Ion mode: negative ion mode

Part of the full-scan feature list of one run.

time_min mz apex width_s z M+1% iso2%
3.40 283.130 3.6e6 13 1 16 -
3.40 250.072 3.6e6 5 1 16 -
3.40 401.204 1.6e6 4 - - -
3.40 540.267 1.3e6 4 - - -
3.40 588.250 1.0e6 3 - - -
3.40 239.059 6.1e6 5 1 13 34
3.40 516.249 3.8e6 3 1 22 -
3.40 243.081 2.9e6 3 - - -
3.40 128.071 2.9e6 4 - - -
3.40 172.061 2.4e6 4 - - -
3.40 255.089 1.6e6 3 - - -
3.40 471.173 1.0e6 5 - - -
3.40 214.072 9.6e5 6 - - -
3.40 314.172 9.0e5 3 - - -
3.41 338.136 5.6e6 4 1 18 -
3.41 810.436 5.6e6 4 1 43 -
3.41 483.246 4.9e6 3 - - -
3.41 341.044 3.8e6 4 1 16 -
3.41 530.228 3.7e6 3 1 31 -
3.41 284.114 3.6e6 3 1 15 -
3.41 537.267 1.7e6 4 - - -
3.41 617.230 1.5e6 3 - - -
3.41 572.294 1.2e6 4 - - -
3.41 210.077 1.1e6 9 - - -
3.41 375.129 1.1e6 3 - - -
3.42 109.016 2.2e6 4 - - -
3.42 391.209 1.4e6 4 - - -
3.42 867.295 1.3e6 3 - - -
3.42 127.050 1.1e6 4 - - -
3.43 163.039 5.6e6 11 1 11 -
3.43 765.342 4.7e6 4 1 38 -
3.43 417.235 3.5e6 3 - - -
3.43 786.400 1.6e6 3 - - -
3.43 706.306 8.4e5 3 - - -
3.44 203.002 4.6e6 9 - - -
3.44 717.329 2.9e6 3 1 40 -
3.44 560.277 2.8e6 3 1 24 -
3.44 544.278 2.7e6 3 - - -
3.44 446.178 1.7e6 9 - - -
3.44 490.193 1.6e6 3 - - -
3.44 429.272 9.9e5 3 - - -
3.44 518.265 3.2e6 3 1 35 -
3.44 652.295 2.9e6 3 - - -
3.44 740.384 2.4e6 4 1 43 -
3.44 468.214 1.5e6 4 - - -
3.44 441.235 1.2e6 4 - - -
3.44 293.114 1.2e6 4 - - -
3.44 222.077 1.1e6 6 - - -
3.44 647.307 1.1e6 3 - - -
3.44 528.231 8.8e5 15 - - -
3.44 514.216 8.6e5 7 - - -
3.45 576.304 6.2e6 4 1 33 -
3.45 442.173 4.7e6 3 - - -
3.45 477.283 4.3e6 5 1 28 -
3.45 162.055 2.9e6 5 - - -
3.45 384.250 2.5e6 4 - - -
3.45 493.166 1.7e6 3 - - -
3.45 688.316 1.7e6 4 - - -
3.45 487.241 1.3e6 8 - - -
3.45 575.220 1.3e6 6 - - -
3.45 588.271 1.0e6 4 - - -
3.45 532.215 1.0e6 6 - - -
3.45 987.337 9.4e5 2 - - -
3.45 573.291 9.0e5 3 - - -
3.45 581.258 8.6e5 2 - - -
3.46 395.230 1.0e6 2 - - -
3.46 434.157 9.6e5 7 - - -
3.47 229.098 1.1e6 3 - - -
3.47 221.045 1.0e6 4 - - -
3.48 546.257 6.8e6 3 1 34 -
3.48 344.040 4.9e6 21 1 12 -
3.48 388.173 3.9e6 4 - - -
3.48 369.177 3.7e6 4 - - -
3.48 365.001 1.8e6 4 - - -
3.48 384.178 1.6e6 6 - - -
3.48 711.368 1.6e6 4 - - -
3.48 568.298 1.6e6 3 - - -
3.48 392.183 1.5e6 3 - - -
3.48 362.149 1.4e6 2 - - -
3.48 459.246 1.1e6 8 - - -
3.48 790.293 9.8e5 4 - - -
3.48 209.093 8.8e5 4 - - -
3.48 199.072 5.9e6 22 1 10 -
3.48 485.225 4.9e6 3 1 18 -
3.48 415.220 4.4e6 3 1 21 -
3.48 468.246 4.1e6 3 1 19 -
3.48 282.182 3.8e6 3 - - -
3.48 426.097 3.3e6 3 1 26 -
3.48 653.351 3.0e6 2 1 35 -
3.48 386.157 2.3e6 22 - - -
3.48 534.220 1.8e6 3 - - -
3.48 358.162 1.8e6 5 - - -
3.48 853.442 1.6e6 6 1 41 -
3.48 516.268 1.4e6 3 - - -
3.48 372.177 1.4e6 4 - - -
3.48 405.224 1.4e6 5 - - -
3.48 942.462 1.1e6 5 - - -
3.48 712.250 1.0e6 4 - - -
3.48 452.215 1.0e6 5 - - -
3.48 754.301 1.0e6 2 - - -
3.48 526.252 9.1e5 9 - - -
3.48 400.172 8.7e5 11 - - -
3.48 576.268 8.7e5 6 - - -
3.48 568.226 8.4e5 3 - - -
3.49 173.092 6.7e6 4 - - -
3.49 328.224 4.7e6 3 1 18 -
3.49 372.141 2.3e6 11 - - -
3.49 1008.420 2.1e6 3 1 42 -
3.49 487.205 1.9e6 7 - - -
3.49 430.183 1.8e6 5 - - -
3.49 559.671 1.6e6 5 2 42 -
3.49 556.262 1.6e6 3 - - -
3.49 503.706 1.1e6 3 2 60 -
3.49 509.236 1.0e6 2 - - -
3.50 131.090 2.0e6 6 - - -
3.50 654.278 1.6e6 4 - - -
3.50 132.081 1.5e6 4 - - -
3.50 243.135 1.5e6 5 - - -
3.50 176.071 1.2e6 4 - - -
3.50 327.109 9.7e5 6 - - -
3.50 249.088 9.2e5 6 - - -
3.50 542.283 9.2e5 4 - - -
3.51 486.184 2.6e6 4 1 21 -
3.51 720.302 1.8e6 5 - - -
3.51 941.459 1.8e6 5 - - -
3.52 443.287 2.8e6 3 1 22 -
3.52 588.251 1.4e6 4 - - -
3.52 213.963 1.3e6 7 - - -
3.52 613.320 1.1e6 3 - - -
3.52 518.698 1.1e6 3 - - -
3.52 617.315 8.7e5 3 - - -
3.53 543.278 3.9e6 3 - - -
3.53 340.151 2.9e6 3 - - -
3.53 788.367 1.3e6 6 1 40 -
3.53 454.267 1.2e6 3 - - -
3.53 486.293 1.1e6 3 - - -
3.53 439.208 1.1e6 4 - - -
3.53 658.342 9.3e5 3 - - -
3.53 811.420 5.1e6 4 - - -
3.53 656.173 2.5e6 3 1 32 -
3.53 242.013 1.8e6 4 - - -
3.53 340.188 8.6e5 5 - - -
3.54 530.265 1.7e6 4 - - -
3.55 281.124 3.2e6 4 - - -
3.55 711.332 1.6e6 3 1 37 -
3.55 159.085 1.1e6 6 - - -
3.56 113.060 3.5e6 5 - - -
3.56 388.209 3.0e6 4 1 22 -
3.56 569.294 1.4e6 6 - - -
3.56 737.420 1.1e6 3 - - -
3.57 761.319 6.9e6 5 1 42 14
3.57 527.320 1.6e6 3 - - -
3.57 153.019 1.2e6 21 - - -
3.57 428.113 1.1e6 2 - - -
3.57 383.194 1.1e6 5 - - -
3.57 471.282 9.3e5 2 - - -
3.57 440.251 9.3e5 5 - - -
3.57 610.222 8.6e5 3 - - -
3.57 672.303 5.3e6 3 1 34 -
3.57 715.279 4.6e6 4 1 40 -
3.57 635.268 4.4e6 3 1 35 -
3.57 615.721 1.7e6 4 2 57 -
3.57 624.268 1.6e6 4 - - -
3.57 320.161 9.6e5 3 - - -
3.57 389.049 8.6e5 4 - - -
3.58 151.039 4.6e6 4 - - -
3.58 364.188 3.1e6 3 1 21 -
3.58 495.119 3.1e6 3 1 29 -
3.58 540.180 1.2e6 3 - - -
3.58 791.394 8.8e5 2 - - -
3.59 338.172 5.2e6 4 1 17 -
3.59 107.049 4.4e6 4 - - -
3.59 802.384 3.1e6 4 1 39 15
3.59 617.298 2.5e6 3 - - -
3.60 233.012 5.5e6 4 - - -
3.60 843.338 3.3e6 3 1 34 -
3.60 386.193 2.6e6 4 - - -
3.60 331.151 1.5e6 5 - - -
3.60 555.231 1.1e6 2 - - -
3.60 665.342 1.1e6 2 - - -
3.60 570.315 1.1e6 3 - - -
3.60 154.087 9.7e5 8 - - -
3.60 584.292 9.5e5 9 - - -
3.60 449.109 9.1e5 2 - - -
3.61 499.133 4.9e6 5 1 24 -
3.61 628.247 3.2e6 5 1 35 -
3.61 574.335 2.8e6 5 - - -
3.61 271.166 2.4e6 3 - - -
3.61 661.324 1.7e6 3 - - -
3.61 637.320 1.6e6 3 - - -
3.61 182.082 1.5e6 9 - - -
3.61 661.232 1.5e6 5 2 68 -
3.61 568.299 1.4e6 4 - - -
3.61 485.189 1.4e6 4 - - -
3.61 660.273 1.3e6 3 - - -
3.61 600.288 1.1e6 5 1 61 -
3.61 304.115 1.0e6 5 - - -
3.61 277.096 8.4e5 3 - - -
3.61 527.199 1.9e6 4 - - -
3.61 707.409 1.5e6 3 - - -
3.61 702.320 1.1e6 5 - - -
3.61 208.061 1.0e6 3 - - -
3.62 156.102 3.4e6 9 - - -
3.62 630.299 2.3e6 4 1 30 -
3.62 362.136 2.0e6 3 - - -
3.62 689.297 1.4e6 3 - - -
3.62 768.389 1.3e6 2 - - -
3.62 242.116 1.0e6 6 - - -
3.63 312.193 6.4e6 3 1 15 -
3.63 293.114 4.9e6 3 1 16 -
3.63 206.082 3.1e6 4 - - -
3.63 486.209 2.6e6 5 - - -
3.63 190.050 1.9e6 4 - - -
3.63 554.319 1.3e6 3 - - -
3.63 478.231 1.3e6 4 - - -
3.63 332.125 1.1e6 4 - - -
3.63 367.103 1.0e6 6 - - -
3.64 854.426 6.3e6 7 - - -
3.64 238.021 2.8e6 4 - - -
3.64 372.179 1.5e6 4 - - -
3.64 225.067 1.3e6 3 - - -
3.64 480.147 1.3e6 3 - - -
3.64 344.008 1.0e6 12 - - -
3.64 281.114 8.8e5 6 - - -
3.65 260.114 1.5e6 11 - - -
3.65 618.314 1.3e6 3 - - -
3.65 146.027 8.6e5 3 - - -
3.65 352.151 5.8e6 3 1 15 -
3.65 487.257 4.4e6 4 1 35 -
3.65 445.267 3.4e6 3 1 20 -
3.65 590.319 3.3e6 3 1 30 -
3.65 264.088 3.3e6 4 - - -
3.65 201.096 2.9e6 9 - - -
3.65 501.184 2.3e6 9 - - -
3.65 455.251 2.2e6 4 - - -
3.65 731.347 2.0e6 3 1 36 -
3.65 612.288 1.9e6 3 1 39 -
3.65 239.067 1.7e6 3 - - -
3.65 642.290 1.6e6 3 1 53 -
3.65 442.267 1.3e6 3 - - -
3.65 841.442 1.2e6 4 - - -
3.65 471.282 1.2e6 3 - - -
3.65 622.321 1.0e6 3 - - -
3.66 263.104 4.3e6 3 - - -
3.66 855.429 2.6e6 7 1 30 -
3.66 431.251 2.6e6 3 - - -
3.66 470.087 1.8e6 3 - - -
3.66 591.198 1.5e6 8 - - -
3.66 652.296 1.5e6 10 1 36 -
3.66 557.294 1.5e6 3 - - -
3.66 750.313 1.5e6 4 1 72 -
3.66 72.265 1.4e6 4 - - -
3.66 659.238 1.2e6 3 - - -
3.66 290.124 1.1e6 14 - - -
3.66 748.356 1.1e6 4 - - -
3.66 72.267 1.1e6 3 - - -
3.66 392.183 1.0e6 4 - - -
3.66 587.270 9.4e5 6 - - -
3.66 443.251 8.8e5 15 - - -
3.66 457.230 8.4e5 22 - - -
3.67 704.308 6.3e6 4 1 42 13
3.67 498.257 2.0e6 3 - - -
3.67 461.240 1.9e6 12 - - -
3.67 632.241 9.0e5 3 - - -
3.67 413.240 8.6e5 5 - - -
3.68 525.166 1.6e6 3 - - -
3.68 422.156 1.0e6 3 - - -
3.68 229.155 8.9e5 6 - - -
3.68 744.358 8.4e5 4 - - -
3.69 398.157 4.3e6 3 1 21 -
3.69 579.270 2.5e6 5 - - -
3.69 482.298 2.1e6 3 - - -
3.69 469.230 1.6e6 9 - - -
3.69 390.131 1.5e6 4 - - -
3.69 935.340 9.2e5 5 - - -
3.69 472.175 3.3e6 4 1 25 -
3.70 656.326 4.7e6 4 1 33 -
3.70 621.281 3.3e6 6 1 30 -
3.70 586.273 1.8e6 3 - - -
3.70 449.108 1.0e6 3 - - -
3.70 540.180 1.0e6 5 - - -
3.70 564.143 9.4e5 4 - - -
3.72 344.146 6.1e6 4 1 14 -
3.72 172.097 5.6e6 5 1 9 -
3.72 415.164 9.5e5 4 - - -
3.72 255.135 9.3e5 8 - - -
3.73 730.345 4.9e6 4 1 42 -
3.73 207.077 3.2e6 4 - - -
3.73 165.074 1.3e6 6 - - -
3.73 680.326 1.3e6 3 - - -
3.73 273.088 1.0e6 4 - - -
3.73 324.529 9.3e5 59 - - -
3.73 888.422 8.8e5 3 - - -
3.73 745.325 1.7e6 3 - - -
3.73 782.321 1.5e6 7 1 32 -
3.73 587.329 1.5e6 10 1 33 -
3.73 843.813 1.5e6 3 2 90 -
3.74 439.220 6.2e6 4 1 22 -
3.74 429.235 2.8e6 5 1 19 -
3.74 651.288 2.3e6 5 - - -
3.74 442.230 1.9e6 5 - - -
3.74 371.098 1.5e6 3 - - -
3.74 280.083 1.0e6 4 - - -
3.75 466.230 2.4e6 12 1 25 -
3.75 618.281 1.7e6 4 - - -
3.75 199.108 1.2e6 10 - - -
3.75 469.267 8.7e5 3 - - -
3.75 701.335 8.5e5 3 - - -
3.75 491.178 8.3e5 3 - - -
3.76 243.098 3.3e6 5 - - -
3.76 484.241 2.4e6 4 - - -
3.77 455.251 3.3e6 3 1 24 -
3.77 409.173 2.0e6 3 - - -
3.77 617.275 1.9e6 5 - - -
3.77 560.309 1.3e6 3 - - -
3.77 225.113 1.1e6 8 - - -
3.77 288.109 1.0e6 7 - - -
3.77 314.209 9.5e5 3 - - -
3.77 601.356 2.8e6 3 1 30 -
3.77 751.435 2.2e6 3 1 43 -
3.77 376.151 1.7e6 3 - - -
3.77 397.210 1.6e6 6 - - -
3.77 246.098 1.4e6 6 - - -
3.77 487.223 1.3e6 5 - - -
3.77 483.209 1.2e6 6 - - -
3.77 561.260 1.0e6 4 - - -
3.77 236.093 9.6e5 8 - - -
3.78 269.114 3.7e6 4 1 17 -
3.78 559.153 1.9e6 4 1 39 -
3.78 758.359 1.1e6 4 - - -
3.78 627.298 1.1e6 5 - - -
3.78 332.125 9.5e5 3 - - -
3.78 512.236 8.6e5 10 - - -
3.79 415.201 2.6e6 4 1 32 -
3.79 299.125 1.8e6 6 - - -
3.79 135.044 1.7e6 5 - - -
3.79 404.146 1.6e6 3 - - -
3.79 658.294 9.7e5 3 - - -
3.79 823.798 9.2e5 12 2 77 -
3.80 600.288 3.5e6 3 1 36 -
3.80 819.378 3.5e6 5 1 44 -
3.80 107.049 2.7e6 11 - - -
3.80 250.108 2.7e6 4 - - -
3.80 517.143 2.5e6 3 1 30 -
3.80 342.240 1.2e6 3 - - -
3.80 475.255 1.1e6 9 1 35 -
3.81 435.225 3.3e6 26 - - -
3.81 346.142 3.1e6 3 1 23 -
3.81 427.170 1.2e6 3 - - -
3.81 368.182 1.0e6 10 - - -
3.81 525.166 1.0e6 4 - - -
3.81 501.204 9.6e5 3 - - -
3.81 842.426 9.4e5 3 - - -
3.81 871.243 8.8e5 3 - - -
3.81 441.235 4.2e6 4 - - -
3.81 838.395 1.7e6 2 1 46 -
3.81 663.214 1.3e6 3 - - -
3.81 366.134 1.1e6 4 - - -
3.81 479.214 1.0e6 4 - - -
3.81 305.018 9.8e5 58 - - -
3.81 494.262 9.3e5 2 - - -
3.82 714.346 3.3e6 3 1 42 -
3.82 539.319 1.9e6 4 - - -
3.82 589.178 1.4e6 4 - - -
3.82 399.224 1.2e6 6 - - -
3.82 612.336 9.4e5 3 - - -
3.83 552.266 1.3e6 3 - - -
3.83 457.135 9.5e5 6 - - -
3.84 190.050 3.4e6 4 - - -
3.84 85.065 2.8e6 4 - - -
3.84 700.334 1.1e6 3 1 56 -
3.85 516.249 3.4e6 3 - - -
3.86 448.230 5.5e6 4 1 19 -
3.86 555.314 2.2e6 6 1 25 -
3.86 372.141 2.1e6 9 - - -
3.86 861.366 1.9e6 4 1 46 -
3.86 388.209 1.6e6 4 - - -
3.86 528.303 1.2e6 4 - - -
3.86 525.201 1.2e6 3 - - -
3.86 640.237 1.2e6 3 - - -
3.86 297.134 1.2e6 3 - - -
3.86 396.123 1.1e6 3 - - -
3.86 545.210 8.3e5 12 - - -
3.86 412.172 6.1e6 9 1 17 -
3.86 444.181 6.0e6 13 1 18 -
3.86 635.260 5.2e6 8 1 30 -
3.86 651.325 4.9e6 8 1 39 22
3.86 744.361 3.6e6 3 1 34 -
3.86 486.293 1.2e6 4 - - -
3.86 815.796 9.9e5 9 - - -
3.86 890.399 8.6e5 7 - - -
3.86 854.776 8.3e5 17 2 77 -
3.87 883.369 4.7e6 5 1 44 -
3.87 271.130 4.4e6 9 1 13 -
3.87 531.257 2.6e6 3 1 28 -
3.87 583.274 1.3e6 7 - - -
3.87 213.124 1.2e6 9 - - -
3.87 265.075 1.2e6 3 - - -
3.87 373.176 9.7e5 8 - - -
3.87 456.283 9.2e5 3 - - -
